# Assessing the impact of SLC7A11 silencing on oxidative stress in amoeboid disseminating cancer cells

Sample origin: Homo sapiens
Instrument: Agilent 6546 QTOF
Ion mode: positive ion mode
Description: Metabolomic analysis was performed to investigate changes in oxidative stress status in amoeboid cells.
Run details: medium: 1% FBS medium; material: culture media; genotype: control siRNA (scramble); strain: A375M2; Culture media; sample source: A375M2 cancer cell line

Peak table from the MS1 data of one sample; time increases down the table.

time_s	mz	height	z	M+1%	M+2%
588	249.154	7.4e3	-	-	-
589	882.450	1.2e4	-	-	-
589	215.123	1.1e4	-	-	-
589	882.854	8.9e3	-	-	-
589	663.193	8.4e3	-	-	-
589	883.051	8.1e3	-	-	-
589	897.119	7.3e3	3	101	-
589	702.144	6.7e3	-	-	-
590	686.174	4.0e4	1	31	19
590	180.062	2.4e4	-	-	-
590	236.898	2.2e4	-	-	-
590	458.120	1.6e4	-	-	-
590	428.825	1.4e4	-	-	-
590	180.928	1.1e4	-	-	-
590	889.457	1.0e4	3	84	-
590	218.938	9.2e3	-	-	-
590	298.868	8.3e3	-	-	-
590	778.252	6.5e3	-	-	-
591	158.959	4.6e4	-	-	-
591	209.126	2.9e4	-	-	-
591	176.969	2.0e4	-	-	-
591	495.235	1.5e4	-	-	-
591	723.236	1.3e4	-	-	-
591	351.573	1.3e4	2	39	-
591	775.404	1.0e4	-	-	-
591	196.915	9.5e3	-	-	-
591	775.260	9.3e3	-	-	-
591	602.809	9.1e3	-	-	-
591	904.304	8.9e3	-	-	-
591	140.949	8.6e3	-	-	-
591	678.607	8.3e3	-	-	-
591	778.115	7.8e3	-	-	-
591	246.932	7.8e3	-	-	-
591	774.977	7.4e3	-	-	-
591	907.967	7.1e3	-	-	-
591	407.222	6.9e3	-	-	-
591	904.130	6.5e3	3	148	-
591	702.137	6.2e3	-	-	-
592	116.940	2.2e4	-	-	-
592	102.924	2.1e4	-	-	-
592	678.356	1.3e4	2	46	-
592	239.123	1.1e4	-	-	-
592	300.214	1.1e4	-	-	-
592	425.272	9.9e3	-	-	-
592	775.268	9.6e3	-	-	-
592	343.126	7.5e3	-	-	-
592	603.318	7.2e3	-	-	-
592	867.428	7.1e3	2	57	-
592	681.228	7.1e3	-	-	-
592	535.151	6.9e3	-	-	-
592	778.407	6.7e3	-	-	-
592	775.551	6.5e3	-	-	-
592	126.935	6.5e3	-	-	-
592	681.102	6.4e3	-	-	-
593	413.247	4.7e4	1	18	-
593	528.196	1.5e4	1	37	-
593	775.122	1.3e4	-	-	-
593	740.519	9.3e3	-	-	-
593	697.515	8.4e3	1	48	-
593	678.734	7.8e3	-	-	-
593	864.272	7.6e3	-	-	-
593	743.949	7.4e3	-	-	-
593	819.059	7.4e3	-	-	-
594	646.182	3.9e4	1	30	13
594	863.942	1.2e4	2	67	-
594	520.328	1.1e4	-	-	-
594	694.988	1.0e4	-	-	-
594	366.958	1.0e4	-	-	-
594	740.808	9.2e3	-	-	-
594	864.105	9.1e3	3	92	-
594	740.951	8.7e3	-	-	-
594	740.666	8.5e3	-	-	-
594	319.043	7.3e3	-	-	-
594	1042.483	6.7e3	-	-	-
594	863.773	6.6e3	3	126	-
594	695.321	6.3e3	3	86	-
595	100.020	4.1e4	-	-	-
595	303.074	3.4e4	1	15	-
595	498.154	2.4e4	1	31	-
595	225.098	1.8e4	-	-	-
595	781.109	1.6e4	1	34	-
595	797.073	1.5e4	1	39	-
595	813.041	1.2e4	1	28	-
595	621.113	1.0e4	-	-	-
595	973.037	9.3e3	1	38	-
595	152.069	9.3e3	-	-	-
595	334.220	8.6e3	-	-	-
595	935.086	7.6e3	-	-	-
595	117.930	7.3e3	-	-	-
595	741.092	7.1e3	-	-	-
595	178.048	6.8e3	-	-	-
595	1335.278	6.7e3	-	-	-
596	1121.363	3.9e4	1	45	-
596	605.148	3.2e4	1	25	-
596	415.117	3.1e4	1	19	-
596	323.034	3.1e4	-	-	-
596	484.153	2.6e4	-	-	-
596	1143.342	1.8e4	1	60	-
596	759.124	1.8e4	1	41	-
596	308.103	1.7e4	-	-	-
